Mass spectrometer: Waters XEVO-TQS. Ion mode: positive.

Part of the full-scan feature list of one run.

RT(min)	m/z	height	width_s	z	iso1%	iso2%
0.37	666.656	6.5e6	35	-	-	-
0.53	534.669	7.2e6	25	-	-	-
0.58	460.480	7.4e6	51	-	-	-
0.63	570.451	7.3e6	28	-	-	-
0.63	528.268	6.6e6	51	-	-	-
0.63	684.066	6.6e6	41	-	-	-
0.69	518.026	6.6e6	44	-	-	-
0.69	517.770	6.3e6	16	-	-	-
0.74	124.067	6.3e6	66	-	-	-
0.84	139.753	7.0e6	60	-	-	-
0.84	608.280	6.9e6	19	-	-	-
0.84	528.012	6.6e6	22	-	-	-
0.84	408.245	6.4e6	38	-	-	-
0.90	539.982	7.5e6	51	-	-	-
0.90	606.168	6.7e6	22	-	-	-
1.00	584.917	6.9e6	35	-	-	-
1.16	325.921	7.3e6	57	-	-	-
1.21	609.625	6.1e6	32	-	-	-
1.48	165.042	6.9e6	28	-	-	-
1.48	123.875	6.5e6	22	-	-	-
1.48	123.811	5.1e6	22	-	-	-
1.53	139.689	6.5e6	22	-	-	-
1.53	144.042	5.7e6	16	-	-	-
1.53	143.978	5.3e6	13	-	-	-
1.58	752.938	6.7e6	32	-	-	-
1.58	117.665	5.1e6	16	-	-	-
1.63	164.914	6.9e6	32	-	-	-
1.63	752.682	6.8e6	25	-	-	-
1.63	753.194	6.0e6	35	-	-	-
1.63	753.002	6.0e6	32	-	-	-
1.63	753.322	5.8e6	19	-	-	-
1.63	144.106	4.6e6	13	-	-	-
1.63	143.786	4.4e6	16	-	-	-
1.63	753.386	4.2e6	16	-	-	-
1.63	164.017	3.8e6	13	-	-	-
1.69	758.251	5.3e6	13	-	-	-
1.69	684.835	5.1e6	19	-	-	-
1.69	150.125	5.1e6	19	-	-	-
1.69	759.147	4.9e6	16	-	-	-
1.69	758.827	4.8e6	13	-	-	-
1.69	149.868	4.7e6	13	-	-	-
1.69	149.740	3.9e6	16	-	-	-
1.74	684.195	7.5e6	32	-	-	-
1.74	753.258	6.5e6	25	-	-	-
1.74	683.682	6.4e6	32	-	-	-
1.74	149.996	4.8e6	19	-	-	-
1.74	685.859	4.5e6	16	-	-	-
1.74	758.187	4.2e6	19	-	-	-
1.79	752.810	7.2e6	22	-	-	-
1.79	684.579	6.5e6	19	-	-	-
1.79	798.959	6.3e6	28	-	-	-
1.79	683.554	6.1e6	28	-	-	-
1.79	684.130	6.1e6	28	-	-	-
1.79	799.471	5.3e6	22	-	-	-
1.85	798.191	7.4e6	16	-	-	-
1.85	490.565	7.2e6	16	-	-	-
1.85	683.874	7.1e6	41	-	-	-
1.85	752.746	7.0e6	32	-	-	-
1.85	711.334	6.7e6	28	-	-	-
1.85	711.462	5.7e6	16	-	-	-
2.00	584.789	7.2e6	44	-	-	-
2.11	489.669	6.3e6	38	-	-	-
2.21	798.447	6.9e6	28	-	-	-
2.27	540.686	7.4e6	123	-	-	-
2.32	562.001	7.4e6	35	-	-	-
2.37	518.602	6.9e6	66	-	-	-
2.37	534.669	5.8e6	19	-	-	-
2.43	430.393	7.3e6	38	-	-	-
2.43	628.635	6.5e6	32	-	-	-
2.48	606.168	7.3e6	35	-	-	-
2.48	709.477	7.1e6	19	-	-	-
2.48	684.066	6.8e6	22	-	-	-
2.48	430.201	5.8e6	25	-	-	-
2.53	518.538	7.4e6	35	-	-	-
2.53	683.746	6.9e6	35	-	-	-
2.58	518.026	7.0e6	44	-	-	-
2.58	496.518	6.7e6	35	-	-	-
2.64	117.921	7.0e6	22	-	-	-
2.64	628.827	6.7e6	32	-	-	-
2.69	798.255	6.7e6	76	-	-	-
2.74	267.986	7.4e6	32	-	-	-
2.74	267.922	7.2e6	13	-	-	-
2.74	517.962	6.7e6	32	-	-	-
2.79	489.669	7.4e6	13	-	-	-
2.79	533.645	6.5e6	32	-	-	-
2.85	268.434	6.6e6	35	-	-	-
2.90	474.050	7.5e6	54	-	-	-
2.90	606.616	7.1e6	38	-	-	-
2.90	140.265	6.5e6	25	-	-	-
2.90	555.152	6.4e6	41	-	-	-
2.95	124.259	7.0e6	35	-	-	-
2.95	584.853	6.9e6	47	-	-	-
3.06	798.575	7.4e6	70	-	-	-
3.06	750.378	7.3e6	25	-	-	-
3.16	752.362	7.1e6	54	-	-	-
3.22	496.070	7.3e6	60	-	-	-
3.27	540.878	6.9e6	28	-	-	-
3.32	517.898	7.0e6	54	-	-	-
3.32	628.763	6.7e6	25	-	-	-
3.32	539.854	6.6e6	41	-	-	-
